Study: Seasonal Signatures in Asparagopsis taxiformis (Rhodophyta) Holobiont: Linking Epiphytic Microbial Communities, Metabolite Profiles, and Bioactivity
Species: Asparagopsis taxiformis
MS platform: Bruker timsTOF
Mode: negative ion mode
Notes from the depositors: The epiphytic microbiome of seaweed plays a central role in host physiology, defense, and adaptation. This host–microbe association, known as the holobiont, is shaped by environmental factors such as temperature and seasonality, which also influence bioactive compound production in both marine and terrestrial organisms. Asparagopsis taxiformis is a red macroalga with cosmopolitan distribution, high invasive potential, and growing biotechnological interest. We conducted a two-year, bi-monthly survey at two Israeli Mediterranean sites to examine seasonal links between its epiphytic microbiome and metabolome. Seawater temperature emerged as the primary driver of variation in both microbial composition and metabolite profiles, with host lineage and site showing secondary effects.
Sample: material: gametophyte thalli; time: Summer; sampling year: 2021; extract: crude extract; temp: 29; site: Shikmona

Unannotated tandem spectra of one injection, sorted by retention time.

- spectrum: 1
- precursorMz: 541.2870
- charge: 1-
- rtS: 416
idx, M/Z, Abund
1, 463.3354, 7
2, 462.3333, 40
3, 461.3283, 100
4, 270.1404, 14
5, 126.9048, 22
//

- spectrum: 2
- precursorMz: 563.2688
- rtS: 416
idx, M/Z, Abund
1, 563.2653, 100
2, 270.1424, 31
3, 126.9053, 44
//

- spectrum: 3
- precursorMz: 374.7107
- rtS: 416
idx, M/Z, Abund
1, 313.1738, 9
2, 312.1735, 29
3, 311.1678, 24
4, 162.8426, 8
5, 160.8398, 7
6, 126.9051, 100
//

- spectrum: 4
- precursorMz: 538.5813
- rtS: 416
idx, M/Z, Abund
1, 461.3281, 46
2, 459.3190, 34
3, 270.1432, 50
4, 165.0540, 18
5, 126.9346, 18
6, 126.9054, 100
//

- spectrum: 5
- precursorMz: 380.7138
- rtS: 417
idx, M/Z, Abund
1, 380.7132, 15
2, 292.9828, 3
3, 126.9048, 100
//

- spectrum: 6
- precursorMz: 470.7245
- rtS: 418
idx, M/Z, Abund
1, 470.7240, 100
2, 270.6429, 4
3, 270.1396, 6
4, 126.9050, 70
//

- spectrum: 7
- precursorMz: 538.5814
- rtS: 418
idx, M/Z, Abund
1, 461.3304, 53
2, 270.1387, 23
3, 152.9950, 30
4, 126.9052, 100
//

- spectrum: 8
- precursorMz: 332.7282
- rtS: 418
idx, M/Z, Abund
1, 270.6429, 23
2, 270.1401, 38
3, 126.9055, 100
//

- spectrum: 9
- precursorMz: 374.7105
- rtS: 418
idx, M/Z, Abund
1, 312.1676, 18
2, 311.1674, 34
3, 126.9041, 100
//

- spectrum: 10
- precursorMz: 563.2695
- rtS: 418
idx, M/Z, Abund
1, 563.2675, 100
2, 543.9985, 12
3, 371.1638, 13
4, 270.1419, 24
5, 255.2287, 16
6, 218.9879, 14
7, 126.9052, 97
//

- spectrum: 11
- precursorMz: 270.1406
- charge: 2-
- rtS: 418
idx, M/Z, Abund
1, 446.3214, 1
2, 445.3235, 1
3, 444.9295, 1
4, 444.3921, 1
5, 444.3249, 5
6, 443.3187, 14
7, 272.1414, 2
8, 270.1403, 100
9, 263.1333, 1
10, 225.2202, 1
11, 198.1936, 1
12, 189.5563, 1
//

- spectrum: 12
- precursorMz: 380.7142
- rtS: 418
idx, M/Z, Abund
1, 380.7140, 13
2, 126.9047, 100
//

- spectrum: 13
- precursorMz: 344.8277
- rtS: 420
idx, M/Z, Abund
1, 344.8279, 38
2, 235.3973, 2
3, 126.9050, 100
//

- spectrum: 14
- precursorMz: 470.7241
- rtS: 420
idx, M/Z, Abund
1, 470.7245, 100
2, 461.3272, 3
3, 343.8172, 3
4, 311.1067, 3
5, 126.9047, 67
//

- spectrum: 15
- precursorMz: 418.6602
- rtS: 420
idx, M/Z, Abund
1, 126.9051, 100
//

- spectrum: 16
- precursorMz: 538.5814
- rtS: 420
idx, M/Z, Abund
1, 461.3315, 32
2, 270.6423, 18
3, 126.9049, 100
//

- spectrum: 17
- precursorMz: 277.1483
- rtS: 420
idx, M/Z, Abund
1, 277.1487, 100
2, 234.1581, 34
//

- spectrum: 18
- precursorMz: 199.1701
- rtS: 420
idx, M/Z, Abund
1, 199.1709, 100
//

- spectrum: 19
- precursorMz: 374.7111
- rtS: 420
idx, M/Z, Abund
1, 311.1701, 14
2, 208.8279, 7
3, 126.9046, 100
//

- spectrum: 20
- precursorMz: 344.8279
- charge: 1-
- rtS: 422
idx, M/Z, Abund
1, 344.8264, 48
2, 126.9050, 100
//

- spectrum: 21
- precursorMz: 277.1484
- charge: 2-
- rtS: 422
idx, M/Z, Abund
1, 499.2025, 2
2, 458.3361, 9
3, 457.3349, 29
4, 428.4873, 2
5, 277.1484, 100
6, 274.1793, 4
//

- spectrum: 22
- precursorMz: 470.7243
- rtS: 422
idx, M/Z, Abund
1, 470.7237, 100
2, 343.8187, 2
3, 277.1500, 2
4, 270.1421, 2
5, 126.9046, 60
//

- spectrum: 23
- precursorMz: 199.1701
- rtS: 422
idx, M/Z, Abund
1, 199.1685, 100
//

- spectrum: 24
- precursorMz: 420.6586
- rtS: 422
idx, M/Z, Abund
1, 126.9046, 100
//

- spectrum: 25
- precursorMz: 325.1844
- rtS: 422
idx, M/Z, Abund
1, 325.1837, 100
2, 126.9029, 22
//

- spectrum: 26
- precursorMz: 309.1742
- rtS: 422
idx, M/Z, Abund
1, 309.1734, 66
2, 126.9054, 100
//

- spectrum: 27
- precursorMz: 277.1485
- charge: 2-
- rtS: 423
idx, M/Z, Abund
1, 458.3388, 4
2, 457.3351, 12
3, 434.6036, 2
4, 279.1571, 2
5, 277.1487, 100
//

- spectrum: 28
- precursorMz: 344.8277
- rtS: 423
idx, M/Z, Abund
1, 344.8272, 43
2, 126.9050, 100
//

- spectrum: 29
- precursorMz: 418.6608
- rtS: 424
idx, M/Z, Abund
1, 126.9042, 100
//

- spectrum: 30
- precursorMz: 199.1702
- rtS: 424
idx, M/Z, Abund
1, 199.1678, 100
//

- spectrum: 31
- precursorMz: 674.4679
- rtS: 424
idx, M/Z, Abund
1, 422.6973, 6
2, 422.6587, 5
3, 420.6588, 20
4, 418.6601, 10
5, 380.7135, 20
6, 334.7280, 7
7, 332.7267, 9
8, 288.7371, 7
9, 286.7383, 8
10, 277.1508, 3
11, 208.8259, 4
12, 206.8318, 4
13, 160.8432, 3
14, 126.9050, 100
//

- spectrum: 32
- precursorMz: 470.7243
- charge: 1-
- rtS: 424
idx, M/Z, Abund
1, 470.7243, 100
2, 126.9047, 63
3, 105.7311, 1
//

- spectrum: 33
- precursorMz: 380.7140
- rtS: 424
idx, M/Z, Abund
1, 380.7141, 16
2, 136.9901, 2
3, 126.9048, 100
//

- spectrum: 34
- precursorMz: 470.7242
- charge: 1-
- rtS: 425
idx, M/Z, Abund
1, 470.7242, 100
2, 456.7273, 1
3, 343.8166, 2
4, 277.1461, 2
5, 126.9049, 74
6, 119.9130, 1
//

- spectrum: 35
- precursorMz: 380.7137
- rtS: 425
idx, M/Z, Abund
1, 380.7146, 17
2, 184.1711, 3
3, 182.0799, 3
4, 126.9047, 100
//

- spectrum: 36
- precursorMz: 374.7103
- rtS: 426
idx, M/Z, Abund
1, 126.9054, 100
//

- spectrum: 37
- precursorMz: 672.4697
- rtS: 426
idx, M/Z, Abund
1, 420.7005, 2
2, 420.6594, 15
3, 418.6599, 20
4, 416.6617, 4
5, 380.7163, 9
6, 334.7249, 6
7, 332.7266, 15
8, 288.7384, 3
9, 286.7395, 8
10, 284.7399, 5
11, 208.8280, 5
12, 206.8326, 5
13, 160.8427, 3
14, 126.9048, 100
//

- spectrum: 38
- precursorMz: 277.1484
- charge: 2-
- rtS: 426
idx, M/Z, Abund
1, 478.9595, 1
2, 464.7272, 1
3, 459.3269, 1
4, 458.3400, 3
5, 457.3358, 13
6, 279.1476, 1
7, 278.6493, 4
8, 277.1484, 100
9, 217.1109, 1
//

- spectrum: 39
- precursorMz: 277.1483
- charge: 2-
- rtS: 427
idx, M/Z, Abund
1, 511.3186, 1
2, 503.1736, 1
3, 491.0179, 1
4, 460.3379, 1
5, 459.3413, 2
6, 459.3269, 1
7, 458.3385, 3
8, 457.3340, 11
9, 279.1511, 1
10, 279.1378, 1
11, 277.1483, 100
12, 172.6645, 1
13, 126.9029, 1
//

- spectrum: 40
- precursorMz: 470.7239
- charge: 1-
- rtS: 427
idx, M/Z, Abund
1, 470.7239, 100
2, 457.3366, 1
3, 413.1861, 1
4, 409.2622, 1
5, 343.8253, 2
6, 277.1493, 4
7, 126.9047, 70
//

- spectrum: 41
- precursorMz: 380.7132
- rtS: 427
idx, M/Z, Abund
1, 380.7145, 16
2, 126.9047, 100
//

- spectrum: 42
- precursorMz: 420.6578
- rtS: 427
idx, M/Z, Abund
1, 341.2503, 6
2, 277.1498, 10
3, 160.8434, 8
4, 126.9048, 100
//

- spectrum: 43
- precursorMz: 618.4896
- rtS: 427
idx, M/Z, Abund
1, 449.0309, 65
2, 326.1841, 44
3, 277.1502, 100
4, 270.1386, 54
5, 126.9352, 44
6, 126.9042, 89
//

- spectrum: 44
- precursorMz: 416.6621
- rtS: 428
idx, M/Z, Abund
1, 359.1878, 15
2, 286.7371, 22
3, 126.9051, 100
//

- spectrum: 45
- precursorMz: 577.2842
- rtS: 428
idx, M/Z, Abund
1, 577.2848, 100
2, 299.0442, 73
3, 277.2093, 12
4, 277.1469, 41
5, 126.9048, 72
//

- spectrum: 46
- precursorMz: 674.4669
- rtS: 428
idx, M/Z, Abund
1, 422.6558, 6
2, 420.6954, 4
3, 420.6577, 19
4, 418.6582, 9
5, 380.7125, 23
6, 334.7265, 7
7, 332.7264, 9
8, 288.7387, 4
9, 286.7394, 9
10, 208.8289, 6
11, 206.8316, 3
12, 190.8771, 4
13, 160.8431, 3
14, 126.9049, 100
//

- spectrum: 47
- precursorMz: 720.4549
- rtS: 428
idx, M/Z, Abund
1, 579.7977, 3
2, 464.6503, 11
3, 463.9435, 3
4, 380.7123, 23
5, 334.7263, 20
6, 332.7267, 20
7, 288.7395, 4
8, 286.7338, 3
9, 284.7416, 3
10, 277.1491, 14
11, 260.8143, 3
12, 258.8254, 3
13, 212.8398, 4
14, 126.9047, 100
//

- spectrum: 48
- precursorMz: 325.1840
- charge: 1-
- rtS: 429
idx, M/Z, Abund
1, 325.1842, 100
2, 183.0123, 7
//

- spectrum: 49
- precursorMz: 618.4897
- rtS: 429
idx, M/Z, Abund
1, 278.1440, 20
2, 277.1570, 21
3, 192.8785, 23
4, 126.9044, 100
//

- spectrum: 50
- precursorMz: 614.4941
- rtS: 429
idx, M/Z, Abund
1, 126.9043, 100
2, 121.7769, 18
//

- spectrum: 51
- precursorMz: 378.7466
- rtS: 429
idx, M/Z, Abund
1, 253.7987, 4
2, 126.9050, 100
//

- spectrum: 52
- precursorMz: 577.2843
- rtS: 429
idx, M/Z, Abund
1, 577.2841, 90
2, 346.2489, 15
3, 332.7296, 15
4, 300.0522, 15
5, 299.0437, 100
6, 277.2204, 24
7, 180.1126, 21
8, 126.9045, 77
//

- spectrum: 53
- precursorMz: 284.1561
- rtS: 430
idx, M/Z, Abund
1, 284.1573, 100
2, 239.2384, 78
//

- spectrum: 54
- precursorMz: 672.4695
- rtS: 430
idx, M/Z, Abund
1, 464.6506, 4
2, 420.6596, 13
3, 418.6587, 23
4, 416.6622, 6
5, 380.7136, 18
6, 334.7235, 4
7, 332.7278, 10
8, 286.7399, 13
9, 284.7447, 4
10, 212.8360, 4
11, 208.8274, 3
12, 190.8827, 5
13, 160.8425, 5
14, 126.9047, 100
//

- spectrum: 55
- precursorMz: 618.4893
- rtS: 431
idx, M/Z, Abund
1, 277.1443, 24
2, 190.9522, 15
3, 126.9047, 100
//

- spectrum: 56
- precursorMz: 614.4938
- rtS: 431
idx, M/Z, Abund
1, 325.1860, 18
2, 126.9047, 100
//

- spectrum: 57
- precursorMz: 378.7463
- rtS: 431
idx, M/Z, Abund
1, 126.9043, 100
//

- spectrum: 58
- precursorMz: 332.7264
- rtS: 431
idx, M/Z, Abund
1, 332.7256, 18
2, 126.9053, 100
//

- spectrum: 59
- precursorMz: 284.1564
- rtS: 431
idx, M/Z, Abund
1, 284.1577, 100
//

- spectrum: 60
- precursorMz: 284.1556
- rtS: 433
idx, M/Z, Abund
1, 284.1533, 100
//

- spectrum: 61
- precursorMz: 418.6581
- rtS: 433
idx, M/Z, Abund
1, 269.6306, 9
2, 126.9047, 100
//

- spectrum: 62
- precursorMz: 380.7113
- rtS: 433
idx, M/Z, Abund
1, 380.7149, 10
2, 126.9046, 100
//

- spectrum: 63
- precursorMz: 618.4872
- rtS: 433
idx, M/Z, Abund
1, 143.9688, 20
2, 126.9047, 100
//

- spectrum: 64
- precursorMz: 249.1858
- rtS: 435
idx, M/Z, Abund
1, 249.1882, 100
//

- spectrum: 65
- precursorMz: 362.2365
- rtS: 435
idx, M/Z, Abund
1, 362.2361, 100
2, 126.9053, 59
//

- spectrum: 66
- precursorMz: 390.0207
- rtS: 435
idx, M/Z, Abund
1, 126.9048, 100
//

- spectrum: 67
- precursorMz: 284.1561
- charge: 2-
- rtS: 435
idx, M/Z, Abund
1, 471.3554, 9
2, 287.2231, 11
3, 284.1555, 100
4, 258.8436, 4
5, 241.2182, 4
//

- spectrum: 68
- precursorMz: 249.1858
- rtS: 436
idx, M/Z, Abund
1, 249.1907, 100
//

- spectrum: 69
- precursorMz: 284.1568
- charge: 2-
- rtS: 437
idx, M/Z, Abund
1, 471.3528, 12
2, 464.6933, 3
3, 287.2230, 9
4, 286.7337, 2
5, 285.6630, 4
6, 284.1557, 100
7, 211.2043, 3
//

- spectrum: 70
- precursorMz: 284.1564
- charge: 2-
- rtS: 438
idx, M/Z, Abund
1, 472.3546, 5
2, 471.3502, 10
3, 287.2222, 8
4, 285.6592, 6
5, 284.1566, 100
6, 282.1613, 1
7, 282.1489, 1
8, 241.2170, 2
//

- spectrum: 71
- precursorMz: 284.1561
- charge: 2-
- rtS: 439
idx, M/Z, Abund
1, 472.3573, 7
2, 471.3566, 9
3, 449.2215, 2
4, 287.2227, 12
5, 284.1566, 100
//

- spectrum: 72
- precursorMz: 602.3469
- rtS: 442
idx, M/Z, Abund
1, 529.3157, 22
2, 528.3078, 48
3, 317.2501, 11
4, 304.2340, 17
5, 303.2342, 100
6, 303.2122, 10
7, 240.7891, 9
8, 128.9333, 11
9, 126.9049, 76
//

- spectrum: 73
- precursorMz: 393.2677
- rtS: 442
idx, M/Z, Abund
1, 393.2682, 100
//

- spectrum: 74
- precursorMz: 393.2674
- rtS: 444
idx, M/Z, Abund
1, 393.2671, 100
2, 327.9102, 14
//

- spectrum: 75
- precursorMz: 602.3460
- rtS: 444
idx, M/Z, Abund
1, 568.9605, 12
2, 529.2988, 27
3, 528.3089, 42
4, 483.2457, 12
5, 304.2350, 29
6, 303.2332, 100
7, 126.9044, 96
//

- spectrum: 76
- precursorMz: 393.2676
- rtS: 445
idx, M/Z, Abund
1, 393.2662, 100
2, 126.9050, 66
//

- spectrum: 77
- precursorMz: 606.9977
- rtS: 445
idx, M/Z, Abund
1, 324.9715, 1
2, 126.9050, 100
//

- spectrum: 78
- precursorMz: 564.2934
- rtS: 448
idx, M/Z, Abund
1, 564.2914, 36
2, 281.2461, 40
3, 281.2348, 18
4, 220.1413, 15
5, 152.9960, 39
6, 126.9044, 100
//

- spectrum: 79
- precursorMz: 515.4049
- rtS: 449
idx, M/Z, Abund
1, 442.3710, 42
2, 441.3714, 75
3, 201.1228, 91
4, 159.1121, 59
5, 126.9042, 100
//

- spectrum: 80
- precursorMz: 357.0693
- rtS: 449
idx, M/Z, Abund
1, 126.9062, 100
//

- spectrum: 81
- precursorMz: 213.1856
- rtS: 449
idx, M/Z, Abund
1, 213.1861, 100
//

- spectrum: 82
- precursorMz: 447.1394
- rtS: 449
idx, M/Z, Abund
1, 126.9048, 100
//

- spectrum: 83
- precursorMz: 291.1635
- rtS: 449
idx, M/Z, Abund
1, 291.1613, 100
//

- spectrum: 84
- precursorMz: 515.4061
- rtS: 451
idx, M/Z, Abund
1, 442.3701, 39
2, 441.3677, 67
3, 201.1241, 73
4, 159.1151, 36
5, 156.0653, 47
6, 126.9054, 100
//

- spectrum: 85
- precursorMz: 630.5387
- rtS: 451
idx, M/Z, Abund
1, 329.2532, 16
2, 126.9054, 100
//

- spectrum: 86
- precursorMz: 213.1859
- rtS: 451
idx, M/Z, Abund
1, 213.1863, 100
//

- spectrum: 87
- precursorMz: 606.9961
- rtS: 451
idx, M/Z, Abund
1, 299.0416, 2
2, 156.9276, 2
3, 126.9047, 100
4, 126.5656, 2
//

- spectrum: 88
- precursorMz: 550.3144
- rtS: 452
idx, M/Z, Abund
1, 550.3117, 7
2, 464.2885, 9
3, 463.2846, 20
4, 373.2172, 4
5, 254.2191, 16
6, 253.2166, 100
7, 253.0928, 14
8, 251.0839, 4
9, 152.9959, 54
10, 126.9055, 20
//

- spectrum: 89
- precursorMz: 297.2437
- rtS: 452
idx, M/Z, Abund
1, 297.2404, 100
2, 153.1270, 20
//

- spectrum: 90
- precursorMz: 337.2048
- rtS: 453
idx, M/Z, Abund
1, 337.2047, 100
2, 126.9028, 54
//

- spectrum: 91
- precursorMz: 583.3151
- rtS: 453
idx, M/Z, Abund
1, 583.3087, 75
2, 126.9052, 100
//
